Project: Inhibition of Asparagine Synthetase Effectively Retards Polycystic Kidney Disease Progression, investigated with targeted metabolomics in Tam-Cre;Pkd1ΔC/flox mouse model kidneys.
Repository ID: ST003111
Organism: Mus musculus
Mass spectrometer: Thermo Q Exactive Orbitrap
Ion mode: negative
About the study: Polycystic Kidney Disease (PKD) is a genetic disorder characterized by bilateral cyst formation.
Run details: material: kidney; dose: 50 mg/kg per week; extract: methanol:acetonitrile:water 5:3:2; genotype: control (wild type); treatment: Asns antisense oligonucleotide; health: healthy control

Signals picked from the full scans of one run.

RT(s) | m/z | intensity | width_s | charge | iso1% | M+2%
202 | 68.996 | 2.5e5 | 22 | - | - | -
202 | 521.397 | 7.3e4 | 5 | - | - | -
203 | 366.218 | 1.3e5 | 2 | - | - | -
203 | 99.926 | 5.2e5 | 1 | - | - | -
203 | 83.025 | 3.6e5 | 1 | - | - | -
203 | 295.264 | 2.5e5 | 3 | - | - | -
203 | 117.932 | 1.9e5 | 4 | - | - | -
203 | 359.296 | 1.4e5 | 2 | - | - | -
203 | 296.268 | 9.5e4 | 1 | - | - | -
203 | 97.328 | 8.8e4 | 2 | - | - | -
203 | 521.387 | 7.6e4 | 5 | - | - | -
203 | 392.318 | 7.4e4 | 4 | - | - | -
204 | 587.339 | 3.3e5 | 16 | - | - | -
204 | 451.292 | 7.1e4 | 7 | - | - | -
204 | 241.072 | 9.8e4 | 8 | - | - | -
204 | 99.926 | 5.1e5 | 4 | - | - | -
205 | 306.201 | 1.2e5 | 9 | - | - | -
205 | 848.446 | 9.1e4 | 6 | - | - | -
205 | 83.058 | 1.4e5 | 6 | - | - | -
205 | 306.197 | 1.1e5 | 4 | - | - | -
205 | 97.328 | 7.5e4 | 2 | - | - | -
206 | 158.935 | 9.5e4 | 3 | - | - | -
206 | 538.377 | 8.9e4 | 4 | - | - | -
206 | 118.933 | 9.9e5 | 2 | - | - | -
207 | 591.321 | 1.3e5 | 3 | - | - | -
207 | 134.897 | 1.2e5 | 9 | - | - | -
207 | 240.081 | 1.2e5 | 1 | - | - | -
207 | 721.503 | 1.0e5 | 6 | - | - | -
207 | 287.114 | 8.2e4 | 9 | - | - | -
207 | 83.025 | 6.5e5 | 1 | - | - | -
207 | 165.041 | 9.2e4 | 15 | - | - | -
207 | 158.944 | 7.7e4 | 7 | - | - | -
207 | 185.118 | 7.3e4 | 5 | - | - | -
207 | 106.041 | 7.5e5 | 1 | - | - | -
207 | 126.965 | 6.4e5 | 9 | - | - | -
208 | 429.213 | 3.8e5 | 3 | 1 | 31 | -
208 | 589.336 | 1.6e5 | 8 | - | - | -
208 | 847.444 | 1.4e5 | 6 | - | - | -
208 | 669.298 | 1.3e5 | 7 | 1 | 49 | -
208 | 573.310 | 1.2e5 | 2 | - | - | -
208 | 114.020 | 8.7e4 | 23 | - | - | -
208 | 366.166 | 7.9e4 | 2 | - | - | -
208 | 97.328 | 7.6e4 | 2 | - | - | -
208 | 421.148 | 1.2e5 | 11 | - | - | -
208 | 678.552 | 1.0e5 | 25 | - | - | -
208 | 521.397 | 7.4e4 | 10 | - | - | -
208 | 750.527 | 8.5e4 | 8 | - | - | -
208 | 618.485 | 7.8e4 | 6 | - | - | -
208 | 596.348 | 7.4e4 | 6 | - | - | -
208 | 365.164 | 2.3e5 | 18 | - | - | -
209 | 80.917 | 5.0e5 | 2 | - | - | -
209 | 443.242 | 1.5e5 | 13 | - | - | -
209 | 478.294 | 1.4e5 | 6 | - | - | -
209 | 237.099 | 9.6e4 | 12 | - | - | -
209 | 818.547 | 7.4e4 | 8 | - | - | -
210 | 275.054 | 5.5e5 | 25 | - | - | -
210 | 419.151 | 3.2e5 | 15 | 1 | 21 | -
210 | 137.892 | 2.9e5 | 9 | - | - | -
210 | 277.051 | 2.3e5 | 24 | - | - | -
210 | 446.170 | 9.3e4 | 16 | - | - | -
210 | 138.890 | 8.9e4 | 8 | - | - | -
210 | 343.886 | 8.3e4 | 5 | - | - | -
210 | 276.054 | 8.1e4 | 19 | - | - | -
210 | 551.363 | 7.8e4 | 9 | - | - | -
210 | 369.301 | 2.9e5 | 3 | 1 | 29 | -
210 | 180.034 | 2.8e5 | 11 | - | - | -
210 | 425.185 | 2.4e5 | 30 | - | - | -
210 | 298.156 | 1.1e5 | 2 | - | - | -
210 | 392.317 | 8.6e4 | 4 | - | - | -
210 | 585.360 | 7.9e4 | 12 | - | - | -
211 | 135.895 | 8.3e5 | 11 | - | - | -
211 | 389.293 | 1.7e5 | 10 | - | - | -
211 | 153.869 | 9.7e4 | 3 | - | - | -
211 | 766.539 | 9.0e4 | 9 | - | - | -
211 | 132.900 | 4.2e5 | 8 | - | - | -
211 | 196.028 | 7.2e4 | 8 | - | - | -
211 | 835.533 | 7.1e4 | 7 | - | - | -
211 | 158.935 | 7.3e4 | 3 | - | - | -
212 | 266.151 | 7.4e4 | 6 | - | - | -
212 | 129.019 | 1.4e5 | 2 | - | - | -
213 | 171.048 | 1.1e5 | 5 | - | - | -
213 | 85.030 | 7.7e4 | 4 | - | - | -
213 | 487.206 | 7.8e4 | 2 | - | - | -
214 | 99.926 | 4.7e5 | 1 | - | - | -
214 | 569.329 | 1.5e5 | 15 | - | - | -
214 | 617.482 | 1.2e5 | 9 | - | - | -
214 | 194.906 | 1.9e5 | 2 | - | - | -
215 | 366.217 | 9.6e4 | 4 | - | - | -
215 | 146.912 | 9.4e4 | 8 | - | - | -
215 | 561.438 | 7.7e4 | 5 | - | - | -
215 | 99.926 | 6.6e5 | 2 | - | - | -
215 | 158.935 | 1.1e5 | 5 | - | - | -
215 | 223.118 | 8.4e4 | 1 | - | - | -
215 | 371.138 | 1.1e5 | 4 | - | - | -
216 | 512.362 | 6.0e5 | 42 | - | - | -
216 | 922.491 | 1.5e5 | 7 | - | - | -
216 | 367.270 | 1.3e5 | 3 | - | - | -
216 | 126.965 | 6.4e5 | 27 | - | - | -
216 | 677.550 | 2.1e5 | 14 | - | - | -
216 | 775.541 | 1.5e5 | 8 | - | - | -
